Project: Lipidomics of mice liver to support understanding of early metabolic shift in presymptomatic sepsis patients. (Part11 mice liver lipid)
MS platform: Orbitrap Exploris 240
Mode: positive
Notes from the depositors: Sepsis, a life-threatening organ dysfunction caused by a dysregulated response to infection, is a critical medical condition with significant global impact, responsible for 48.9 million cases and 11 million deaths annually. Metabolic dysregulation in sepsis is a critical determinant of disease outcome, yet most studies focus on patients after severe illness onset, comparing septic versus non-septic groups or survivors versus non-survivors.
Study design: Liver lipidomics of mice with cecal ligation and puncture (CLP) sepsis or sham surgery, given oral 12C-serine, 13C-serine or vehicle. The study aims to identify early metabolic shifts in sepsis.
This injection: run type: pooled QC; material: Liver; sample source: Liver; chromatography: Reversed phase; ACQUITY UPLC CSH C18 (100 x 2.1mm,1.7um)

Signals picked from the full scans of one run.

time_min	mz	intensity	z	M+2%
1.44	507.173	1.2e6	-	-
1.44	548.301	1.2e6	-	-
1.44	552.196	1.2e6	-	-
1.44	623.063	1.0e6	-	-
1.45	639.037	5.9e5	-	-
1.45	238.099	5.6e5	-	-
1.47	487.352	5.7e5	-	-
1.48	482.405	3.1e5	-	-
1.49	368.352	7.7e5	1	-
1.51	568.155	2.9e6	1	34
1.51	505.087	1.9e6	1	30
1.51	431.068	5.7e5	1	30
1.51	548.371	5.1e5	1	-
1.51	582.171	3.5e5	-	-
1.52	545.079	4.1e5	1	23
1.52	561.053	3.5e5	1	52
1.53	402.198	2.9e5	1	-
1.56	373.081	1.3e6	1	19
1.56	412.379	3.8e5	1	-
1.57	654.332	2.1e6	1	9
1.57	682.363	1.1e6	1	8
1.57	710.394	9.8e5	1	11
1.57	637.305	5.9e5	1	8
1.59	510.355	1.1e6	1	6
1.63	259.206	7.5e5	1	-
1.63	630.171	3.1e5	-	-
1.64	658.205	4.8e5	1	41
1.64	595.137	4.7e5	-	-
1.64	613.146	3.3e5	1	41
1.66	504.389	2.9e5	1	-
1.71	523.097	2.3e6	1	32
1.71	568.155	2.2e6	1	32
1.71	540.124	2.1e6	1	31
1.71	505.087	2.1e6	1	30
1.71	429.089	6.3e5	1	21
1.71	650.439	3.8e5	1	-
1.72	630.172	4.4e5	1	45
1.78	355.070	1.1e6	1	16
1.81	382.368	1.2e6	1	-
1.81	358.368	5.4e5	1	-
1.81	373.081	5.3e5	1	20
1.81	521.118	5.1e5	1	27
1.82	584.187	4.6e5	1	36
1.82	300.290	4.5e5	1	-
1.82	630.171	2.9e5	1	-
1.86	523.097	4.4e6	1	31
1.88	568.155	2.1e6	1	33
1.88	540.124	1.2e6	1	34
1.88	582.171	3.1e5	1	-
1.88	561.053	3.0e5	1	38
1.88	507.085	3.0e5	1	-
1.90	546.353	4.2e5	1	-
1.91	450.379	3.4e5	1	-
1.91	662.322	2.9e5	1	-
1.92	454.389	3.0e5	1	-
1.95	506.087	5.6e5	-	-
1.96	269.226	2.3e6	-	-
1.96	523.097	2.1e6	-	-
1.98	581.189	2.3e6	-	-
2.00	268.978	4.1e6	-	-
2.00	504.108	3.0e6	-	-
2.00	429.089	1.7e6	-	-
2.01	447.118	3.9e6	-	-
2.01	300.061	3.7e6	-	-
2.01	503.107	3.7e6	-	-
2.01	267.000	3.4e6	-	-
2.01	227.450	2.7e6	-	-
2.01	207.033	2.2e6	-	-
2.01	341.055	1.7e6	-	-
2.02	248.059	4.1e6	-	-
2.04	284.331	3.2e6	-	-
2.07	536.165	3.3e5	-	-
2.08	614.143	2.8e6	1	41
2.08	523.098	1.6e6	-	-
2.08	540.123	1.5e6	-	-
2.08	568.156	1.1e6	1	42
2.08	524.098	1.0e6	-	-
2.08	599.115	7.2e5	1	-
2.08	542.122	6.3e5	-	-
2.09	597.116	1.5e6	-	-
2.10	508.189	4.6e5	-	-
2.10	360.362	2.9e5	-	-
2.13	643.175	3.7e5	-	-
2.14	728.622	4.8e5	-	-
2.14	580.106	3.3e5	-	-
2.15	480.157	5.4e5	-	-
2.15	531.134	4.6e5	1	90
2.15	499.188	3.7e5	1	-
2.15	401.248	3.4e5	1	-
2.15	371.240	3.2e5	-	-
2.15	583.149	3.0e5	-	-
2.16	353.266	3.6e6	1	-
2.16	745.514	2.8e6	1	-
2.16	415.237	2.4e6	1	-
2.16	690.533	2.4e6	-	-
2.16	685.577	2.3e6	-	-
2.16	707.503	2.3e6	1	17
2.16	515.161	9.1e5	1	26
2.16	331.284	7.7e5	-	-
2.16	373.081	7.0e5	1	19
2.16	685.521	5.4e5	-	-
2.16	712.590	5.2e5	-	-
2.16	431.209	4.2e5	-	-
2.17	447.099	2.9e6	1	22
2.17	429.089	1.1e6	1	30
2.17	313.274	9.3e5	1	-
2.17	483.225	6.1e5	-	-
2.17	706.506	5.4e5	-	-
2.17	241.074	4.8e5	-	-
2.17	690.474	3.3e5	-	-
2.17	236.168	3.0e5	-	-
2.18	714.605	4.3e6	1	12
2.18	713.611	1.0e6	-	-
2.19	533.280	2.0e6	1	7
2.19	742.637	1.2e6	-	-
2.19	741.640	3.5e5	-	-
2.20	597.116	1.5e6	1	-
2.20	642.174	4.7e5	-	-
2.21	431.384	1.3e6	1	-
2.21	459.416	7.2e5	1	-
2.21	445.400	3.6e5	-	-
2.22	448.185	3.1e6	1	21
2.22	228.196	7.0e5	1	-
2.22	506.087	5.3e5	-	-
2.22	617.399	4.4e5	1	-
2.22	490.233	3.6e5	1	-
2.24	375.095	9.0e5	1	-
2.24	505.087	9.0e5	-	-
2.24	431.159	6.7e5	1	-
2.24	507.085	3.9e5	-	-
2.25	545.079	4.2e5	1	-
2.26	690.141	2.4e6	1	54
2.26	718.172	1.4e6	1	46
2.27	523.097	3.9e6	1	31
2.27	568.155	3.1e6	1	31
2.27	561.053	5.1e5	-	-
2.27	562.054	3.4e5	1	-
2.27	300.145	3.1e5	-	-
2.28	582.173	3.8e5	1	-
2.30	538.387	6.0e5	1	-
2.30	522.204	3.5e5	1	23
2.31	445.120	1.7e6	1	23
2.31	725.278	7.0e5	1	38
2.31	494.173	5.9e5	1	28
2.33	623.064	5.0e5	1	33
2.34	463.131	2.8e6	1	24
2.34	480.157	2.7e6	1	24
2.34	547.083	8.5e5	1	23
2.34	424.415	3.9e5	1	-
2.36	704.192	1.5e6	1	53
2.36	732.224	4.6e5	1	49
2.36	587.389	3.4e5	1	-
2.38	597.116	1.6e6	1	39
2.38	579.106	8.1e5	1	37
2.38	615.143	6.7e5	-	-
2.38	642.174	4.6e5	-	-
2.38	337.167	3.1e5	-	-
2.40	690.141	1.9e6	1	46
2.40	718.172	1.1e6	1	51
2.40	643.414	7.5e5	1	9
2.40	746.203	3.5e5	1	64
2.41	596.223	1.6e6	1	29
2.41	299.062	1.2e6	-	-
2.41	357.049	5.4e5	1	15
2.41	610.239	3.2e5	1	37
2.42	297.082	1.7e6	-	-
2.42	559.131	1.5e6	1	31
2.42	575.105	1.1e6	1	38
2.42	431.384	8.4e5	1	-
2.42	228.196	5.1e5	1	-
2.42	459.416	4.9e5	1	-
2.42	298.082	3.8e5	-	-
2.42	568.192	3.8e5	1	30
2.42	281.051	2.9e5	1	-
2.44	224.128	8.7e5	-	-
2.49	704.191	7.8e5	1	51
2.50	406.253	1.4e6	1	5
2.51	405.245	3.7e5	-	-
2.54	614.143	1.9e6	1	42
2.54	597.116	1.3e6	1	39
2.54	642.174	6.5e5	1	41
2.58	547.402	3.8e5	1	10
2.59	469.081	3.4e6	1	25
2.59	429.089	3.4e6	1	21
2.59	464.126	3.1e6	1	26
2.59	485.055	1.1e6	1	34
2.59	492.157	4.2e5	1	23
2.63	627.419	1.0e6	1	12
2.63	410.399	5.5e5	1	-
2.63	704.191	5.1e5	1	54
2.64	520.140	5.3e5	-	-
2.64	521.137	4.0e5	1	-
2.75	482.422	3.0e5	1	-
2.78	519.139	1.1e6	1	33
2.78	559.132	3.5e5	1	35
2.78	575.106	3.1e5	1	39
2.79	552.403	4.2e5	1	-
2.84	614.142	7.4e5	1	-
2.90	686.256	4.0e6	-	-
2.90	642.210	3.9e6	-	-
2.90	643.210	3.0e6	-	-
2.90	268.979	2.9e6	-	-
2.91	227.022	3.3e6	-	-
2.91	207.033	3.2e6	-	-
2.91	315.093	2.9e6	-	-
2.92	227.448	3.3e6	-	-
2.92	655.208	3.0e6	-	-
2.92	375.096	2.7e6	-	-
2.92	281.052	2.1e6	-	-
2.92	431.088	1.8e6	-	-
2.93	248.059	3.9e6	-	-
2.93	635.189	3.5e6	-	-
2.93	227.451	3.1e6	-	-
2.93	577.126	3.0e6	-	-
2.93	430.090	2.4e6	-	-
3.00	642.174	1.6e6	1	31
3.02	579.105	9.8e5	1	-
3.02	588.418	6.6e5	-	-
3.02	560.386	3.1e5	-	-
3.03	238.099	3.3e5	-	-
3.04	385.117	4.5e5	-	-
3.04	300.145	4.4e5	-	-
3.04	732.224	3.2e5	-	-
3.04	526.432	2.8e5	-	-
3.07	716.192	5.5e5	1	46
3.07	778.210	4.0e5	-	-
3.08	688.161	2.1e6	1	49
3.08	671.135	1.5e6	1	52
3.08	653.125	5.2e5	1	47
3.08	744.224	2.9e5	-	-
3.09	319.263	4.2e5	-	-
3.09	779.211	4.1e5	-	-
3.10	792.191	7.8e5	1	55
3.10	628.140	3.0e5	-	-
3.11	764.159	2.0e6	1	55
3.11	769.672	7.1e5	-	-
3.11	820.222	4.5e5	1	-
3.11	729.122	3.3e5	-	-
3.13	770.668	2.6e6	-	-
3.13	763.566	2.2e6	1	15
3.13	359.316	2.0e6	1	-
3.13	746.595	2.0e6	-	-
3.13	762.569	4.1e5	-	-
3.13	376.342	3.5e5	-	-
3.13	459.240	3.3e5	-	-
3.13	591.462	3.0e5	-	-
3.14	801.576	3.5e6	1	13
3.14	443.268	2.6e6	1	-
3.14	741.640	2.1e6	-	-
3.14	739.605	2.0e6	1	-
3.14	341.305	1.4e6	1	-
3.14	769.575	9.0e5	1	-
3.14	741.582	8.1e5	1	-
3.14	371.240	6.1e5	1	-
3.14	397.272	4.9e5	-	-
3.14	557.444	4.4e5	-	-
3.14	768.652	4.2e5	-	-
3.14	461.241	3.6e5	-	-
3.14	427.291	3.6e5	1	27
3.14	791.549	3.5e5	1	-
3.14	543.193	3.4e5	-	-
3.14	236.168	3.1e5	-	-
3.14	768.578	3.0e5	-	-
3.14	785.599	3.0e5	1	-
3.15	464.162	6.7e5	1	22
3.15	429.279	4.6e5	1	-
3.15	853.538	4.2e5	1	-
3.15	857.496	3.0e5	1	-
3.15	331.248	2.9e5	-	-
3.16	771.671	1.3e6	1	-
3.16	447.099	1.3e6	-	-
3.16	511.256	9.2e5	1	-
3.16	690.139	7.6e5	1	48
3.16	784.685	5.4e5	1	-
3.16	373.081	5.3e5	1	30
3.17	798.699	1.4e6	1	12
3.17	524.130	7.8e5	-	-
3.17	357.049	5.4e5	1	24
3.17	797.703	3.9e5	-	-
3.17	580.105	3.6e5	-	-
3.18	480.405	3.8e5	-	-
3.18	424.342	3.0e5	-	-
3.19	642.174	3.3e6	1	38
3.19	597.116	1.3e6	1	46
3.19	656.192	4.8e5	-	-
3.19	452.374	3.3e5	-	-
3.19	581.105	3.1e5	-	-
3.20	593.158	4.0e6	1	-
3.20	579.105	7.7e5	-	-
3.21	203.086	1.1e6	-	-
3.21	527.159	3.1e5	-	-
3.22	449.115	3.7e6	1	-
3.22	564.251	1.5e6	-	-
3.22	359.029	1.0e6	1	-
3.22	565.252	9.4e5	-	-
3.22	686.236	9.3e5	1	-
3.22	543.133	8.5e5	1	-
3.22	566.249	5.6e5	-	-
3.22	462.146	5.2e5	-	-
3.22	536.220	4.8e5	-	-
3.22	281.053	3.7e5	-	-
3.22	548.219	3.4e5	-	-
3.22	549.218	3.3e5	-	-
3.22	426.343	3.0e5	-	-
3.22	482.405	2.9e5	-	-
3.23	658.202	2.3e6	1	49
3.23	635.128	9.9e5	1	38
3.23	360.362	7.0e5	1	-
3.23	413.267	6.1e5	-	-
3.23	673.220	3.9e5	-	-
3.23	523.096	3.7e5	-	-
3.24	537.149	2.0e6	-	-
3.24	391.284	1.2e6	-	-
3.24	464.374	1.0e6	-	-
3.24	436.342	6.5e5	-	-
3.26	559.131	4.4e6	1	38
3.26	575.105	3.0e6	1	44
3.26	415.037	1.8e6	1	29
3.26	539.146	8.5e5	1	-
3.26	580.192	8.4e5	1	-
3.26	536.165	7.0e5	-	-
3.27	596.223	2.3e6	1	35
3.27	552.161	1.2e6	1	-
3.27	505.086	1.0e6	1	25
3.27	621.102	6.4e5	-	-
3.27	806.243	5.4e5	-	-
3.28	507.103	4.1e6	1	31
3.28	778.211	3.2e6	1	63
3.28	431.068	1.0e6	-	-
3.28	684.257	8.6e5	1	33
3.28	614.169	6.3e5	1	-
3.28	432.069	5.1e5	-	-
3.28	642.210	5.0e5	-	-
3.28	807.244	4.8e5	1	-
3.28	241.074	4.2e5	-	-
3.28	643.210	4.1e5	1	-
3.28	489.056	3.1e5	-	-
3.29	521.118	4.1e6	1	35
3.29	633.150	1.5e6	1	32
3.29	649.124	1.1e6	1	54
3.29	764.159	7.8e5	1	53
3.29	792.190	3.2e5	1	-
3.29	716.193	3.2e5	-	-
3.30	688.161	1.5e6	1	45
3.32	393.298	2.6e6	1	4
3.32	416.374	2.3e6	1	4
3.32	444.405	1.7e6	1	-
3.32	259.190	1.2e6	1	-
3.32	430.389	7.1e5	1	-
3.32	409.272	6.6e5	1	-
3.33	595.156	1.1e6	1	15
3.39	778.211	1.7e6	1	67
3.39	524.130	9.2e5	1	34
3.39	507.103	4.3e5	1	-
3.39	452.446	3.1e5	-	-
3.42	355.070	3.8e6	1	18
3.42	506.209	2.4e6	1	24
3.42	461.151	1.9e6	1	24
3.42	298.082	1.3e6	-	-
3.42	482.173	1.0e6	1	-
3.42	281.051	9.9e5	1	-
3.42	499.107	8.2e5	1	33
3.42	299.078	8.2e5	1	-
3.42	221.084	7.8e5	-	-
3.42	239.095	7.8e5	1	-
3.42	300.061	6.2e5	-	-
3.42	375.095	4.0e5	-	-
3.42	301.058	3.9e5	-	-
3.42	483.134	3.7e5	-	-
3.43	299.062	3.0e6	-	-
3.43	670.242	2.6e6	1	32
3.43	633.148	2.4e6	-	-
3.43	649.124	2.1e6	1	36
3.43	634.149	1.6e6	1	-
3.43	684.257	1.6e6	1	40
3.44	723.588	2.4e6	1	14
3.44	611.168	2.2e6	1	46
3.44	362.298	2.1e6	2	-
3.44	429.089	1.8e6	1	19
3.44	202.078	1.7e6	1	-
3.44	503.108	8.1e5	-	-
3.44	504.108	4.6e5	-	-
3.44	505.106	3.3e5	-	-
3.45	631.172	3.2e6	-	-
3.45	632.169	2.3e6	1	-
3.45	635.126	1.3e6	1	43
3.45	595.136	1.1e6	1	43
3.45	672.219	9.2e5	1	52
3.45	566.176	7.6e5	1	-
3.45	640.231	7.0e5	1	20
3.45	651.100	6.8e5	1	-
3.45	687.237	3.1e5	1	-
3.45	875.294	2.9e5	-	-
3.46	658.202	3.6e6	1	47
3.48	717.194	4.7e5	1	24
3.49	780.210	7.6e5	-	-
3.49	716.193	6.3e5	-	-
3.49	671.135	3.7e5	1	53
3.49	653.126	3.5e5	1	54
3.49	806.243	3.0e5	-	-
